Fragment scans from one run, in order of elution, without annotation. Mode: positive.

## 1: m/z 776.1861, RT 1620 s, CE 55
   Product m/z          Abund
-----------------------------
        70.023            100
       146.997             82
        72.040             81
       307.886             79

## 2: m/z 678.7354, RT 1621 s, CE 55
   Product m/z          Abund
-----------------------------
       143.311            100
       463.933             97
       121.004             77
        64.425             68

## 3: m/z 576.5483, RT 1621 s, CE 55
   Product m/z          Abund
-----------------------------
       517.156            100
       297.078             79
       482.518             73
       113.991             68

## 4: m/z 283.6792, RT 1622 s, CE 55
   Product m/z          Abund
-----------------------------
       167.827            100
       122.111             98
       206.450             95
       105.011             95
       110.818             93
       120.683             92
        86.767             90
        56.669             67

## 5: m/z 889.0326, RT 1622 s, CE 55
   Product m/z          Abund
-----------------------------
       597.957            100
       621.434             97
       290.032             86
       302.169             81
       131.121             71

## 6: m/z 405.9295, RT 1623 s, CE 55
   Product m/z          Abund
-----------------------------
       112.944            100
       187.759             98
       164.313             94
        64.147             90
        72.897             87
        85.402             84
        60.611             83
        54.289             82
        51.001             80

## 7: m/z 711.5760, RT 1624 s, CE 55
   Product m/z          Abund
-----------------------------
        95.591            100
       260.621             81
        99.759             75
        63.153             73
       136.620             72
        59.384             70
        85.549             69
       136.608             67
        79.391             67
        54.726             64

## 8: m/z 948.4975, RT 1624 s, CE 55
   Product m/z          Abund
-----------------------------
       138.193            100
       343.294             91
       309.439             90
       195.710             88
       196.345             82
        71.842             80

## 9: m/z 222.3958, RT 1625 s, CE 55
   Product m/z          Abund
-----------------------------
        88.984            100
       110.910             96
       200.026             91
       116.991             87
        60.042             78

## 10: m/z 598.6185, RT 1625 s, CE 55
   Product m/z          Abund
-----------------------------
       561.364            100
       237.950             89
       378.329             86
       534.264             86
       288.822             81
       102.978             71
        70.965             67

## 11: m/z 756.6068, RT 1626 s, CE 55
   Product m/z          Abund
-----------------------------
       734.376            100
       154.922             93
       502.563             91
       694.933             91

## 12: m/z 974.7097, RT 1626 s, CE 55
   Product m/z          Abund
-----------------------------
        91.114            100
       204.694             96
       222.121             95
       727.965             92
       131.193             83
        83.389             83
        86.790             82
        85.506             77

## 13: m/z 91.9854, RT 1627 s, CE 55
   Product m/z          Abund
-----------------------------
        57.374            100
        52.944             85

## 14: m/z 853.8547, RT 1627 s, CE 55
   Product m/z          Abund
-----------------------------
       227.677            100
       685.526             93
       322.803             92
       265.835             77
       100.620             76
       169.246             73

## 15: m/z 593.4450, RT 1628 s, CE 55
   Product m/z          Abund
-----------------------------
       190.030            100
        79.985             68
       290.429             67

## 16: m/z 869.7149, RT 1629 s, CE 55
   Product m/z          Abund
-----------------------------
       100.049            100
       309.263            100
       243.298             91
        64.916             87

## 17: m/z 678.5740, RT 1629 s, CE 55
   Product m/z          Abund
-----------------------------
       329.488            100
        99.945             96
        67.356             95
       355.045             95
        56.423             90
        92.971             88
        72.795             83
        72.468             73

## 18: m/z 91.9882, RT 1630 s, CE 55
   Product m/z          Abund
-----------------------------
        82.286            100
        74.474             99
        65.705             98

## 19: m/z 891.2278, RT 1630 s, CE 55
   Product m/z          Abund
-----------------------------
       208.376            100
       128.455             95
       403.123             83
       389.791             79
        65.426             68

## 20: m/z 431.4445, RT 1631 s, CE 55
   Product m/z          Abund
-----------------------------
       259.738            100
       276.098             91
       237.013             86
       259.956             83
        57.084             71
        73.902             71
        71.930             70

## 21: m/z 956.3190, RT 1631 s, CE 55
   Product m/z          Abund
-----------------------------
       503.691            100
       392.714             88
        69.917             80
       175.856             76

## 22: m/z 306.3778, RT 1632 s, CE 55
   Product m/z          Abund
-----------------------------
       214.900            100
       193.038             94
        92.894             93
        64.758             93
       104.773             92
        99.227             90
        53.672             74

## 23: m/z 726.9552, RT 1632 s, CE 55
   Product m/z          Abund
-----------------------------
       163.224            100
        56.392             97
       339.112             92
        70.364             85
        56.678             75
        52.035             72

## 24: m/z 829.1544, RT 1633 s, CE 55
   Product m/z          Abund
-----------------------------
       449.442            100
       219.143             88
       374.724             83
       234.651             75
       252.591             75
       105.782             73
        58.615             61
        60.348             60

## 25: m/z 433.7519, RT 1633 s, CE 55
   Product m/z          Abund
-----------------------------
       420.347            100
       400.493            100
       151.046             92
       332.365             90
       384.985             88
       119.136             76

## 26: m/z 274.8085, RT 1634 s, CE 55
   Product m/z          Abund
-----------------------------
       116.077            100
        68.927             92
        64.058             90
        65.945             81

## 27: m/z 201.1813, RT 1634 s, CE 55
   Product m/z          Abund
-----------------------------
       151.597            100
       100.532             85
        62.384             70

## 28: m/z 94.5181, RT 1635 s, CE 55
   Product m/z          Abund
-----------------------------
        88.551            100
        80.535             91
        60.643             86
        69.166             74

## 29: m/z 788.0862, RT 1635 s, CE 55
   Product m/z          Abund
-----------------------------
       495.151            100
       517.480             99
       758.419             97
       517.563             92
       588.849             90
       175.897             86

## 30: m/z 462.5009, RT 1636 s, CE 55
   Product m/z          Abund
-----------------------------
       367.422            100
       233.965             92
       241.178             81
        52.989             65

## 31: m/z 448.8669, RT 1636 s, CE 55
   Product m/z          Abund
-----------------------------
       380.396            100
       180.989             91
       254.749             90
       135.123             88
       311.834             86
       249.991             78
       185.149             77

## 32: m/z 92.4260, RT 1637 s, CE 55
   Product m/z          Abund
-----------------------------
        60.965            100
        51.945             82
        84.216             79

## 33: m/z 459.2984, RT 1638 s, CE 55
   Product m/z          Abund
-----------------------------
        97.981            100
       191.973             95
       271.952             88
       347.773             86

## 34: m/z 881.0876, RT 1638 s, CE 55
   Product m/z          Abund
-----------------------------
       386.104            100
       850.659             86
       255.205             80
       110.144             76
       298.025             70
       298.343             67

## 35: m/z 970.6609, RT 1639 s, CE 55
   Product m/z          Abund
-----------------------------
       955.565            100
       969.088             93
       715.079             77
       532.684             72
       393.673             70

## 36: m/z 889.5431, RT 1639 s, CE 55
   Product m/z          Abund
-----------------------------
       722.544            100
       376.231             97
       655.049             94
       725.566             92
       508.427             90
       653.526             86

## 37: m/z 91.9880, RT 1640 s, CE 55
   Product m/z          Abund
-----------------------------
        69.293            100
        52.317             96

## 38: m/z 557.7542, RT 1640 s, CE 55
   Product m/z          Abund
-----------------------------
       237.871            100
       401.470             90
       396.063             85
        63.955             72

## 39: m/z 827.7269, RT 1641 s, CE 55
   Product m/z          Abund
-----------------------------
        96.735            100
       616.527             94
       324.658             92
        72.234             86

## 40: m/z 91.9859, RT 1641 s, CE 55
   Product m/z          Abund
-----------------------------
        56.788            100
        76.698             95
        60.448             84
        89.180             82
        50.653             76

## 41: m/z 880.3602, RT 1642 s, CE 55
   Product m/z          Abund
-----------------------------
       517.538            100
       831.492             94
       213.941             84
       217.049             83
        65.962             75

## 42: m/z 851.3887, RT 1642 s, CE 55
   Product m/z          Abund
-----------------------------
        83.987            100
       150.991             89
       232.731             86
       367.696             77

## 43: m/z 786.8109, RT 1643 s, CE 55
   Product m/z          Abund
-----------------------------
       415.476            100
       411.197             93
       743.814             87
        88.865             76

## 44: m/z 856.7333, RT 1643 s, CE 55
   Product m/z          Abund
-----------------------------
       500.932            100
        66.679             86
        79.487             86
        59.340             85

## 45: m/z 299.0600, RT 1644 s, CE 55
   Product m/z          Abund
-----------------------------
        89.549            100
       123.820             95
       174.372             95
       136.400             90
        57.498             90
        64.103             89
        92.518             85
        54.921             76

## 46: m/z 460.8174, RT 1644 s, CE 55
   Product m/z          Abund
-----------------------------
       267.777            100
        68.466             94
       164.777             92
        89.000             84
       278.576             84
        90.955             82
        57.326             69
        58.507             66

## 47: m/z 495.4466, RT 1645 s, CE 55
   Product m/z          Abund
-----------------------------
        74.987            100
        87.864             96
       284.863             89
       242.143             87
       170.145             82
        93.032             80
       141.178             76

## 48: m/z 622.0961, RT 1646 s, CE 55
   Product m/z          Abund
-----------------------------
       223.378            100
       102.278             97
       120.165             96
       253.370             96
       161.668             95
       365.432             93
       106.968             91
       112.921             90
       165.554             83
        65.700             82
        54.380             79
        50.151             71
        52.246             68

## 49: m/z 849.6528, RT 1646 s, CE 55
   Product m/z          Abund
-----------------------------
       443.181            100
       175.544             92
       279.106             84
        72.320             75
        61.557             68

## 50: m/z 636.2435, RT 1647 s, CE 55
   Product m/z          Abund
-----------------------------
       172.397            100
       296.659             98

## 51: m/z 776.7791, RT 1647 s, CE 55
   Product m/z          Abund
-----------------------------
       512.265            100
       330.752             78
       115.149             77
       196.119             77

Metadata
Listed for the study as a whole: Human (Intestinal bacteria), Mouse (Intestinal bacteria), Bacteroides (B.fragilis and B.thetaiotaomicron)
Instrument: Thermo Q-Exactive HF
Sample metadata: treatment: 13C-labelled inulin tracer; material: culture medium supernatant; time: 24 h; method: Fmoc-derivatization-LC-HRMS
Title: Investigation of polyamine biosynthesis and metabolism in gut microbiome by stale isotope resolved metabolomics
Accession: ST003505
